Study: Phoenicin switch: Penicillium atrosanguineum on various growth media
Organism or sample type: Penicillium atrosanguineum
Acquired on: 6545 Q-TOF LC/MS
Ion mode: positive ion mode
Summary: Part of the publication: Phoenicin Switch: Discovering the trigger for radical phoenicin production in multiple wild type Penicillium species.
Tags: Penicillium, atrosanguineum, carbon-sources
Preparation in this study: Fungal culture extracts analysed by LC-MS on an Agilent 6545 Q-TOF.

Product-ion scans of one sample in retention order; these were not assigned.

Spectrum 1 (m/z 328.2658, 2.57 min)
++++ (over 60%): [75.0255]
+++ (25 to 60%): [117.0720,286.2193]
++ (5 to 25%): [57.0687,71.0847]
+ (up to 5%): [55.0529,70.0649,75.0609,140.0302,192.1381,242.2335,266.0405,284.0610]

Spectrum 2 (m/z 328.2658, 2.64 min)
++++ (over 60%): [117.0725,328.2670]
+++ (25 to 60%): [75.0255,286.2191]
+ (up to 5%): [287.0085]

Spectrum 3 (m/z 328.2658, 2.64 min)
++++ (over 60%): [75.0255]
++ (5 to 25%): [117.0730,286.2200]
+ (up to 5%): [46.9935,85.1021,242.2262,328.2666]

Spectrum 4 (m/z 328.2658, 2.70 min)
++++ (over 60%): [117.0734,328.2669]
+++ (25 to 60%): [75.0254]
++ (5 to 25%): [286.2193]
+ (up to 5%): [164.0867,287.2207,311.2059]

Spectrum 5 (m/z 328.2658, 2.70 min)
++++ (over 60%): [75.0255]
++ (5 to 25%): [117.0722,286.2187]
+ (up to 5%): [44.0484,45.0333,57.0691,97.0994,155.1562,242.2303,248.0945,328.2681]

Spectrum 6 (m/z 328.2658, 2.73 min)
++++ (over 60%): [117.0733,328.2658]
+++ (25 to 60%): [75.0254]
++ (5 to 25%): [286.2190]
+ (up to 5%): [76.0257,117.1080,118.0787,201.8626,229.1507,301.0774]

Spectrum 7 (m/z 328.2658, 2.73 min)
++++ (over 60%): [75.0256]
++ (5 to 25%): [117.0731,286.2201]
+ (up to 5%): [57.0683,77.0231,242.2296,265.0043,273.0847]

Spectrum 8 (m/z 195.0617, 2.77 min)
++++ (over 60%): [195.0612]
+++ (25 to 60%): [177.1010]
++ (5 to 25%): [83.0483,89.0587,123.0880,149.1055,177.0572]
+ (up to 5%): [133.0516,177.0365]

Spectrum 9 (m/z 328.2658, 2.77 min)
++++ (over 60%): [117.0725,328.2664]
+++ (25 to 60%): [75.0254]
++ (5 to 25%): [286.2192]
+ (up to 5%): [116.0708,140.0710,154.1567,254.1629,301.0771,311.2058]

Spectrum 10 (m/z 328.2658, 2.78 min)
++++ (over 60%): [75.0254]
+++ (25 to 60%): [117.0723]
++ (5 to 25%): [286.2186]
+ (up to 5%): [43.0530,57.0704,69.0683,71.0850,98.9850,150.0983,197.0449,225.0151,242.2285,285.1962]

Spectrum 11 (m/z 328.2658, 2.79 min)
++++ (over 60%): [75.0256]
++ (5 to 25%): [117.0726,286.2182]
+ (up to 5%): [43.0541,57.0682,74.8736,105.0340,118.0298,153.1070,163.0525,242.2258,328.2682]

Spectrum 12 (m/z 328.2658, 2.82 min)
++++ (over 60%): [117.0730,328.2653]
+++ (25 to 60%): [75.0255]
++ (5 to 25%): [286.2197]
+ (up to 5%): [215.1404,270.1773,287.2195,298.0070,310.0855]

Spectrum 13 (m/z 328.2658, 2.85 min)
++++ (over 60%): [117.0726,328.2657]
+++ (25 to 60%): [75.0257,286.2188]
+ (up to 5%): [103.0402,118.0744,177.1126,288.0519,313.0258]

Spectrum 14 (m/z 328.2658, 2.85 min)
++++ (over 60%): [75.0256]
++ (5 to 25%): [117.0724,286.2193]
+ (up to 5%): [43.0524,46.9932,71.0850,76.0283,85.1018,118.0756,242.2290]

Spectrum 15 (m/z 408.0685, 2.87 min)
++++ (over 60%): [408.0688]
+++ (25 to 60%): [186.2205]
++ (5 to 25%): [380.0738]
+ (up to 5%): [183.1120,187.2246,337.0231,352.0782,365.0218,390.0609,393.0437,394.0380]

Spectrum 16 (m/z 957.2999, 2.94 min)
++++ (over 60%): [957.3007]
+++ (25 to 60%): [939.2922]
++ (5 to 25%): [389.0257,673.1650,845.2476,869.2806]
+ (up to 5%): [191.9559,273.9798,328.0172,386.0248,473.0965,515.1035,517.2694,543.1047,655.1564,809.2284,827.2307,911.2953]

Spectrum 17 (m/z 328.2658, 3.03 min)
++++ (over 60%): [75.0256,117.0727,328.2649]
++ (5 to 25%): [286.2184]
+ (up to 5%): [118.0786,197.0887,211.1043,249.1245,255.1005,282.0364,292.1192,301.0826]

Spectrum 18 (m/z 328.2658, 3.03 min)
++++ (over 60%): [75.0254]
++ (5 to 25%): [117.0727,118.0301,286.2192]
+ (up to 5%): [57.0682,70.0656,71.0868,103.0773,124.9509,133.1003,137.0565,141.1038,172.9425,197.0886,230.0465,242.2279,258.0513]

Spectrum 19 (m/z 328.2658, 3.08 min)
++++ (over 60%): [117.0731,328.2667]
+++ (25 to 60%): [75.0252,286.2189]
++ (5 to 25%): [211.1053]
+ (up to 5%): [72.0791,117.1114,118.0334,118.0859,126.0600,224.0930,235.9808,287.0725,306.0566,310.1759]

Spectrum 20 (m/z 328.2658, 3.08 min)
++++ (over 60%): [75.0255]
+++ (25 to 60%): [117.0728]
++ (5 to 25%): [242.2274,286.2178]
+ (up to 5%): [43.0539,71.0846,76.0297,85.0988,86.0961,141.0995,150.0896,183.0480,211.1042,231.0795,283.1217,287.2247,292.1129]

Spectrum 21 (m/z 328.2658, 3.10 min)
++++ (over 60%): [117.0737]
+++ (25 to 60%): [75.0257,328.2666]
++ (5 to 25%): [286.2191]
+ (up to 5%): [72.0790,86.0974,116.0706,117.1081,140.0713,216.9765,231.0794,257.0129,282.1462,283.1223,300.0586,301.0053]

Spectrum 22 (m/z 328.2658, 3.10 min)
++++ (over 60%): [75.0257]
+++ (25 to 60%): [117.0741,286.2191]
+ (up to 5%): [43.0540,76.0314,85.1025,86.0963,169.0964,185.0700,197.0911,242.2287,264.0656,301.1253]

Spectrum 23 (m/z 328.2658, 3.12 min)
++++ (over 60%): [75.0256]
++ (5 to 25%): [117.0734,286.2199]
+ (up to 5%): [44.9777,81.0323,113.0711,118.0337,156.1023,226.1939,242.2289,287.2225,300.0558]

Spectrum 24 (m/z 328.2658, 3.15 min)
++++ (over 60%): [75.0258,117.0728,328.2647]
+++ (25 to 60%): [286.2178]
++ (5 to 25%): [119.0909]
+ (up to 5%): [57.0705,86.0959,88.0569,134.0265,141.0616,169.1364,194.0772,263.0552,282.1748,286.3118,308.0796,310.1701]

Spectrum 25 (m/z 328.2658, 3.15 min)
++++ (over 60%): [75.0253]
++ (5 to 25%): [117.0738,286.2201]
+ (up to 5%): [57.0705,71.0864,74.0592,85.0996,86.0959,118.0839,132.1009,139.0352,169.0421,197.0901,200.1032,242.2284,254.0800]

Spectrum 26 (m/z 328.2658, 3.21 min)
++++ (over 60%): [117.0734]
+++ (25 to 60%): [75.0255,328.2658]
++ (5 to 25%): [286.2194]
+ (up to 5%): [86.0966,105.0014,135.0450,173.0790,287.0730,287.2195,310.1765]

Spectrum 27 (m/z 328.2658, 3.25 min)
++++ (over 60%): [75.0257]
+++ (25 to 60%): [117.0736]
++ (5 to 25%): [86.0964,286.2173]
+ (up to 5%): [55.0550,57.0688,76.0262,95.0840,125.0220,153.0559,169.1325,184.0615,193.1208,208.1323,242.2291,264.0695,265.0552,309.0577]

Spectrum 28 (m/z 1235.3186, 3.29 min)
++++ (over 60%): [939.2931]
+++ (25 to 60%): [1235.3234]
++ (5 to 25%): [940.2927,961.2708]
+ (up to 5%): [944.2946,962.2766]

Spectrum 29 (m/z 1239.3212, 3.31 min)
++++ (over 60%): [943.2943]
+++ (25 to 60%): [1239.3246]
++ (5 to 25%): [942.2904,944.3009,965.2719]
+ (up to 5%): [853.2183,938.0831,941.2963,941.8554,942.5026,943.2030,944.1797,944.4563,948.3048,952.0549,964.2839,965.1848,1232.4417]

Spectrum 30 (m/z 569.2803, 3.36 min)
++++ (over 60%): [569.2807]
+++ (25 to 60%): [457.2277]
++ (5 to 25%): [173.0923,275.0536,285.1440]
+ (up to 5%): [138.0496,221.1263,227.1033,247.1046,267.1238,294.0246,299.1177,397.1932,431.0501,432.0567,432.1432,458.2396,551.2678]

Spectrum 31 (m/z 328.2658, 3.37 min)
++++ (over 60%): [75.0254,117.0721,328.2649]
+++ (25 to 60%): [286.2194]
++ (5 to 25%): [264.0656]
+ (up to 5%): [71.0854,117.1339,208.1017,242.0509,269.0307,269.1214,293.1718,293.3550,300.9806,301.0679]

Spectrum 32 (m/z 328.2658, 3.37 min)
++++ (over 60%): [75.0255]
+++ (25 to 60%): [286.2187]
++ (5 to 25%): [117.0729]
+ (up to 5%): [55.0548,57.0704,59.0752,71.0846,94.0283,118.0298,142.0536,153.0383,187.1112,232.9961,242.2244,286.0914,287.2191]

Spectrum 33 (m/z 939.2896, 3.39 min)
++++ (over 60%): [939.2903]
++ (5 to 25%): [922.3443]
+ (up to 5%): [421.0501,533.1259,620.1754,620.2012,904.3375,917.0931,922.5234,923.0690,923.3420,923.3735,923.6049]

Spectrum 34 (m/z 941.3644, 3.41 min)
++++ (over 60%): [622.1923,640.2015,906.3264,924.3383]
+++ (25 to 60%): [285.1439]
++ (5 to 25%): [277.0616,279.0779,604.1827,623.1947,812.2855,907.3280,925.3402]
+ (up to 5%): [224.0188,307.0311,496.1330,718.2437,882.3278,888.3090]

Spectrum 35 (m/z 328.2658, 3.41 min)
++++ (over 60%): [117.0732,328.2656]
+++ (25 to 60%): [75.0256,286.2186]
+ (up to 5%): [122.0244,205.1174,209.0455,246.0817,252.9962,259.9420,264.0710,265.1279,275.1651,284.7411,292.1606,293.0789,293.1716,300.9771]

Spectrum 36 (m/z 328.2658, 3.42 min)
++++ (over 60%): [75.0256]
++ (5 to 25%): [117.0728,286.2204]
+ (up to 5%): [57.0692,75.0910,76.0285,83.0860,85.1048,86.1026,121.0833,135.1169,153.0684,200.8723,210.0869,217.0511,217.0959,264.0690,293.0777]

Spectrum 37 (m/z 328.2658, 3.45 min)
++++ (over 60%): [117.0725]
+++ (25 to 60%): [75.0253,328.2654]
++ (5 to 25%): [286.2144]
+ (up to 5%): [44.9778,75.1029,161.0593,170.1267,205.0422,222.0640,246.8603,293.0946,293.1716,310.0789,310.1728,311.0900,311.1205]

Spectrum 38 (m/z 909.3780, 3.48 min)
++++ (over 60%): [607.2330,625.2415,909.3835]
+++ (25 to 60%): [323.0988,565.2170]
++ (5 to 25%): [185.0561,195.0416,211.0409,249.0914,279.0997,341.1046,435.1466,453.1664,495.1769,513.1904,547.2130,608.2298,626.2494]

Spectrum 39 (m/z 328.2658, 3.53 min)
++++ (over 60%): [117.0726]
+++ (25 to 60%): [75.0257,328.2666]
++ (5 to 25%): [286.2188]
+ (up to 5%): [85.1007,141.0541,184.0690,187.1490,275.1649,292.1672]

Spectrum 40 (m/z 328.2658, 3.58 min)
++++ (over 60%): [117.0729,328.2663]
+++ (25 to 60%): [75.0254,286.2187]
++ (5 to 25%): [310.1765]
+ (up to 5%): [57.0704,193.0446,242.2375,257.0752,283.0583,287.2158,298.0922,310.2011,326.6538]

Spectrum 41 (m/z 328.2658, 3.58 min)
++++ (over 60%): [75.0255]
+++ (25 to 60%): [117.0728,286.2198]
++ (5 to 25%): [242.2283]
+ (up to 5%): [57.0689,71.0841,118.0338,130.0632,144.0831,168.0642,176.1067,195.1522,240.1409,245.8671,251.0979,265.0325,311.0841]

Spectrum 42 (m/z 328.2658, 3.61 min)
++++ (over 60%): [117.0728,328.2649]
+++ (25 to 60%): [75.0254,286.2188]
++ (5 to 25%): [311.1875]
+ (up to 5%): [76.0251,127.1119,141.0584,204.9776,281.8497,290.0493,293.1743,310.1608]

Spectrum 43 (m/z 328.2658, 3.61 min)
++++ (over 60%): [75.0255]
+++ (25 to 60%): [117.0731]
++ (5 to 25%): [286.2197]
+ (up to 5%): [43.0527,57.0705,76.0251,85.1015,242.2283,287.2191,292.1603]

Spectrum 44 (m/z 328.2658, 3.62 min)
++++ (over 60%): [117.0737,328.2670]
+++ (25 to 60%): [75.0259,286.2195]
+ (up to 5%): [59.0484,144.1085,183.0648,242.2285,310.1719]

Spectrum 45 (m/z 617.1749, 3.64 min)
++++ (over 60%): [617.1750]
+++ (25 to 60%): [150.0900,466.1082,599.1635]
++ (5 to 25%): [59.0466,232.1003,288.0516,307.0555,361.0721,366.0938,439.1476,440.0897,449.1335,465.1238,467.1462,542.1493,574.1293,574.1790]

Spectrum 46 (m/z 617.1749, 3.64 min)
++++ (over 60%): [150.0904,422.0866]
+++ (25 to 60%): [44.0484,107.0495,186.2233,193.0737,262.0698,312.0905,380.0663,528.1184]
++ (5 to 25%): [144.0130,340.0791,353.1143,384.1325,394.0927,438.1340,515.0537,536.1157]

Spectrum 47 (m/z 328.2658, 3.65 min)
++++ (over 60%): [117.0727,328.2666]
+++ (25 to 60%): [75.0254,286.2190]
+ (up to 5%): [85.0634,117.1340,126.0970,141.0563,150.0899,213.1227,306.0688]

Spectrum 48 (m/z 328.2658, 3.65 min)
++++ (over 60%): [75.0256]
+++ (25 to 60%): [117.0724]
++ (5 to 25%): [286.2196]
+ (up to 5%): [57.0696,59.0488,71.0843,88.0574,91.0543,107.0488,109.1034,183.0640,213.0495,235.1534,242.2303,264.0657]

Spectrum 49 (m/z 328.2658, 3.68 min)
++++ (over 60%): [117.0723]
+++ (25 to 60%): [75.0253,328.2657]
++ (5 to 25%): [286.2210]
+ (up to 5%): [118.0185,230.0511,310.1705]

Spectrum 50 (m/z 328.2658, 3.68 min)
++++ (over 60%): [75.0255]
++ (5 to 25%): [117.0729,286.2184]
+ (up to 5%): [43.0540,71.0847,107.0490,118.0749,125.0564,137.1050,138.0129,169.0692,242.2273,253.0114]

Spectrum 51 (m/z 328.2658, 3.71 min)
++++ (over 60%): [117.0725,328.2663]
+++ (25 to 60%): [75.0256,286.2176]
+ (up to 5%): [46.9931,57.0683,108.0517,117.9808,118.0333,184.0692,216.9132,251.0369,253.0012,287.0840,292.0832,292.2225,293.1717,311.2263]

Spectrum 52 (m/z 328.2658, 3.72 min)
++++ (over 60%): [75.0255]
++ (5 to 25%): [117.0727,286.2185]
+ (up to 5%): [44.9795,67.0522,72.0788,74.9442,101.0589,118.0333,162.0901,242.2282]

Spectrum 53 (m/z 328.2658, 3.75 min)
++++ (over 60%): [75.0257,117.0728,328.2660]
+++ (25 to 60%): [286.2185]
++ (5 to 25%): [246.0624]
+ (up to 5%): [109.0599,109.1006,127.0379,141.0544,308.3707]

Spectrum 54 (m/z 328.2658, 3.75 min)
++++ (over 60%): [75.0255]
+++ (25 to 60%): [117.0723]
++ (5 to 25%): [71.0849,286.2193]
+ (up to 5%): [57.0681,118.0331,143.0008,151.0439,242.2282]

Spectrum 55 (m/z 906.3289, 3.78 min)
++++ (over 60%): [906.3295]
++ (5 to 25%): [279.0806,295.0720,604.1785,622.1920,734.2424,888.3162]
+ (up to 5%): [223.1425,267.1351,277.0638,278.0684,293.0569,323.0682,640.2014,777.2526,794.2720,878.3280,889.3068]

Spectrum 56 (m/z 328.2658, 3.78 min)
++++ (over 60%): [117.0730,328.2666]
+++ (25 to 60%): [75.0253]
++ (5 to 25%): [286.2161,300.1662]
+ (up to 5%): [286.1480,316.0410]

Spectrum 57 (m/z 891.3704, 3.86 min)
++++ (over 60%): [891.3708]
+++ (25 to 60%): [607.2350]
++ (5 to 25%): [249.0910,279.1012,323.0963,435.1431,495.1773,547.2064,589.2159]
+ (up to 5%): [167.0530,211.0389,261.0877,262.0807,295.0680,324.1021,341.1021,453.1542,608.2414]

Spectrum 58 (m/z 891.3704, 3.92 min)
++++ (over 60%): [891.3720]
+++ (25 to 60%): [607.2339]
++ (5 to 25%): [279.1014,323.1022,419.1801,434.1855]
+ (up to 5%): [166.0271,195.0468,205.0670,211.0391,224.0726,235.0690,235.1007,293.1241,453.1487,719.2881,764.3098,779.3082]

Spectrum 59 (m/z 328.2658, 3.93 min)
++++ (over 60%): [75.0255]
++ (5 to 25%): [117.0731,286.2184]
+ (up to 5%): [57.0694,76.0253,169.0377]

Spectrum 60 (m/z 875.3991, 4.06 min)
++++ (over 60%): [875.3997]
+++ (25 to 60%): [591.2648]
++ (5 to 25%): [263.1396,307.1267,479.2098]
+ (up to 5%): [179.0775,246.1333,289.1204,371.1570,403.1801,419.1795,495.2088,497.2194,530.1448,554.0925,581.2150,592.2745,857.3893]

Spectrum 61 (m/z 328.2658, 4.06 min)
++++ (over 60%): [75.0256]
+++ (25 to 60%): [117.0736]
++ (5 to 25%): [242.2297,286.2192]
+ (up to 5%): [41.0379,57.0707,71.0848,118.0299,118.0769,241.0744,243.0973,263.8634,264.0711,274.0599]

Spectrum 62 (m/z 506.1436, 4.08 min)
++++ (over 60%): [107.0483,150.0906]
++ (5 to 25%): [91.0528,97.0267,121.0640,135.0688,148.0762,224.0789,229.0477,229.0861,232.0947,269.0759,283.0588,287.0728,300.1238,301.0676,328.1162,339.0494]

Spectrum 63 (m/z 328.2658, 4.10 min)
++++ (over 60%): [117.0727,328.2662]
+++ (25 to 60%): [75.0257,286.2188]
++ (5 to 25%): [293.1532]
+ (up to 5%): [118.0748,176.0699,246.8770,273.0651,310.0728]

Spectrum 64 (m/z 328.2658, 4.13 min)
++++ (over 60%): [117.0726,328.2654]
+++ (25 to 60%): [75.0255]
++ (5 to 25%): [286.2184]
+ (up to 5%): [150.1491,174.9892,178.0522,205.0465,287.1415,311.0594]

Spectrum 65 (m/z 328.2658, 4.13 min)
++++ (over 60%): [75.0256]
+++ (25 to 60%): [117.0727,286.2191]
+ (up to 5%): [57.0704,71.0848,85.1019,98.9825,114.0536,140.0343,169.0059,182.0822,216.0541,242.2284,273.0316]

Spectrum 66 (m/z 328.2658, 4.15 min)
++++ (over 60%): [75.0254]
+++ (25 to 60%): [117.0732,286.2190]
+ (up to 5%): [43.0540,57.0695,87.0435,140.0670,216.0947,242.2278,257.0752,286.3155,325.0726,328.2610]

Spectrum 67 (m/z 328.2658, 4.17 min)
++++ (over 60%): [117.0727,328.2657]
+++ (25 to 60%): [75.0254]
++ (5 to 25%): [286.2185]
+ (up to 5%): [180.0312,285.1083,286.1263,287.0917]

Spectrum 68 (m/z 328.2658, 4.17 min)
++++ (over 60%): [75.0255]
+++ (25 to 60%): [117.0727]
++ (5 to 25%): [286.2178]
+ (up to 5%): [43.0174,118.0297,162.0044,212.0393,214.1173,222.0592,242.2294,287.2224]

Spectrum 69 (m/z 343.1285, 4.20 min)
++++ (over 60%): [237.0867]
+++ (25 to 60%): [107.0495]
++ (5 to 25%): [209.0953,219.0768,236.0820,254.0814,325.1215,343.1292]
+ (up to 5%): [44.0487,85.1019,166.0451,178.0474,186.0892,197.0596,211.1295,261.9249,268.0906,282.0763]

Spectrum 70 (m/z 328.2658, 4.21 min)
++++ (over 60%): [117.0732,328.2663]
+++ (25 to 60%): [75.0254]
++ (5 to 25%): [286.2189]
+ (up to 5%): [42.9859,43.0517,286.8150,287.2207,295.1098]

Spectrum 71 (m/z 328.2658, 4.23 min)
++++ (over 60%): [75.0257,117.0735,328.2673]
++ (5 to 25%): [286.2189]

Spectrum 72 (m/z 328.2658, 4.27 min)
++++ (over 60%): [117.0727,328.2663]
+++ (25 to 60%): [75.0254,286.2186]
+ (up to 5%): [163.0743,255.1390]

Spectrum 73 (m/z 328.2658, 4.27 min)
++++ (over 60%): [75.0257]
+++ (25 to 60%): [117.0724]
++ (5 to 25%): [286.2188]
+ (up to 5%): [150.0897,211.0482,238.0295,242.2297,287.0727]

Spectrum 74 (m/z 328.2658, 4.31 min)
++++ (over 60%): [75.0257,117.0725,328.2670]
+++ (25 to 60%): [286.2195]
++ (5 to 25%): [118.0299]
+ (up to 5%): [62.0588,118.0778,187.1181,201.0197,292.1608,301.0659]
